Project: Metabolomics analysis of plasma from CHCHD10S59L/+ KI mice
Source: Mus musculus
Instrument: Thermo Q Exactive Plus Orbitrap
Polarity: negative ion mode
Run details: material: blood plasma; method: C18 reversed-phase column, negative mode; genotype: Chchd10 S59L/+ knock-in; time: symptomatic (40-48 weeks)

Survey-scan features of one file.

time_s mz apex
1 484.790 2.6e5
1 482.790 1.0e6
1 334.864 9.3e5
1 408.789 8.0e5
1 335.862 7.2e5
1 554.719 6.6e5
1 298.835 6.5e5
1 321.873 5.1e5
1 498.785 4.5e5
1 262.859 4.5e5
1 306.869 4.4e5
1 424.784 4.0e5
1 280.869 2.2e5
1 191.928 2.2e5
1 324.835 1.8e5
1 340.836 1.8e5
1 252.830 1.8e5
2 349.868 4.8e5
2 453.787 4.5e5
2 386.842 2.8e5
2 362.876 2.5e5
8 162.838 5.6e5
8 160.841 5.6e5
10 164.835 1.8e5
12 136.871 1.9e5
14 170.832 4.3e5
14 118.926 2.3e5
16 168.835 3.3e5
17 172.829 2.2e5
19 290.854 2.8e5
19 100.925 1.8e5
20 173.925 5.9e5
21 348.860 2.9e5
21 205.839 1.8e5
22 257.857 2.9e5
23 207.836 2.2e5
23 117.918 4.1e5
23 306.860 1.8e5
24 158.892 2.0e5
25 117.918 4.3e5
25 161.893 2.1e5
25 199.851 1.8e5
25 305.968 1.8e5
26 136.891 3.9e5
26 156.894 3.0e5
26 100.925 2.6e5
26 162.893 4.6e5
26 160.892 3.7e5
27 87.007 3.3e5
28 224.861 1.8e5
29 87.007 3.7e5
29 194.924 2.2e5
30 92.928 3.3e5
30 159.893 3.3e5
31 315.864 2.1e5
31 146.923 3.1e5
31 200.858 2.4e5
31 187.850 2.0e5
31 173.870 1.9e5
32 189.850 5.0e5
32 236.930 4.4e5
32 353.856 3.4e5
32 145.923 3.4e5
32 342.825 3.3e5
32 287.776 3.0e5
32 257.914 2.3e5
32 241.883 2.2e5
32 205.861 2.5e5
32 203.845 1.8e5
32 329.839 1.8e5
33 262.851 5.8e5
33 218.853 3.3e5
33 100.925 2.6e5
33 233.947 2.4e5
33 413.792 2.0e5
33 309.857 1.1e6
33 324.859 5.8e5
33 205.935 5.3e5
33 118.932 4.3e5
33 217.861 3.8e5
33 216.853 4.4e5
33 191.846 1.9e5
34 311.834 2.5e5
34 500.785 3.1e5
35 179.936 6.2e5
35 164.895 2.0e5
35 420.842 1.8e5
35 378.779 1.1e6
35 278.854 7.2e5
35 192.928 5.2e5
35 311.852 4.5e5
35 92.928 3.0e5
35 161.925 1.8e5
35 239.903 8.3e5
35 350.859 5.3e5
35 376.784 2.2e5
36 233.931 7.7e5
36 259.856 4.6e5
36 469.782 2.7e5
36 381.787 2.5e5
36 251.822 2.3e5
36 379.778 1.9e5
36 467.712 1.8e5
36 285.909 3.1e5
36 356.831 2.9e5
36 100.932 2.3e5
36 105.935 2.1e5
36 233.856 3.9e5
36 441.787 2.0e5
37 163.941 6.8e5
37 237.930 2.1e5
38 318.817 1.9e5
38 508.737 1.8e5
38 347.837 3.8e5
38 265.878 2.0e5
38 289.889 1.7e5
39 391.810 3.8e5
39 363.815 2.8e5
39 230.909 1.1e6
39 114.988 7.2e5
39 330.840 6.8e5
39 178.948 5.9e5
39 482.812 4.9e5
39 218.982 3.4e5
39 132.980 3.1e5
39 324.883 2.7e5
39 466.835 2.7e5
39 363.889 1.9e5
39 376.845 1.8e5
39 421.842 1.1e6
39 532.875 8.4e5
39 535.823 7.5e5
39 322.887 7.1e5
39 314.862 5.4e5
39 389.887 5.2e5
39 360.867 4.9e5
39 551.800 4.6e5
39 200.880 4.3e5
39 444.820 4.3e5
39 184.903 3.6e5
39 294.886 3.2e5
39 166.924 3.1e5
39 292.930 2.8e5
39 320.887 2.7e5
39 438.864 2.7e5
39 247.886 2.6e5
39 452.845 2.5e5
39 422.887 2.5e5
39 428.843 2.2e5
39 344.889 2.0e5
39 612.770 1.9e5
39 548.853 9.7e5
39 118.926 6.4e5
39 278.908 6.3e5
39 308.907 5.5e5
39 386.940 4.9e5
39 519.845 4.4e5
39 262.931 4.3e5
39 564.831 4.1e5
39 148.949 4.1e5
39 244.964 3.8e5
39 516.898 3.0e5
39 665.781 2.8e5
39 280.905 2.0e5
40 164.926 9.4e5
40 215.868 7.7e5
40 197.902 5.6e5
40 227.894 3.4e5
40 102.987 3.3e5
40 225.897 1.2e6
40 486.883 1.1e6
40 359.872 6.9e5
40 173.926 6.6e5
40 470.905 6.4e5
40 217.865 6.0e5
40 343.894 5.9e5
40 502.860 5.8e5
40 489.829 5.2e5
40 118.965 4.9e5
40 473.852 4.6e5
40 268.869 4.4e5
40 603.811 3.8e5
40 616.840 3.5e5
40 199.899 2.9e5
40 131.983 2.9e5
40 329.839 2.2e5
40 619.787 2.2e5
40 457.875 2.2e5
40 600.863 2.1e5
40 113.925 1.2e6
40 408.934 7.8e5
40 554.870 7.5e5
40 427.858 6.3e5
40 570.847 5.4e5
40 622.857 5.0e5
40 340.947 4.5e5
40 336.857 3.6e5
40 690.843 3.5e5
40 133.923 3.3e5
40 538.892 3.2e5
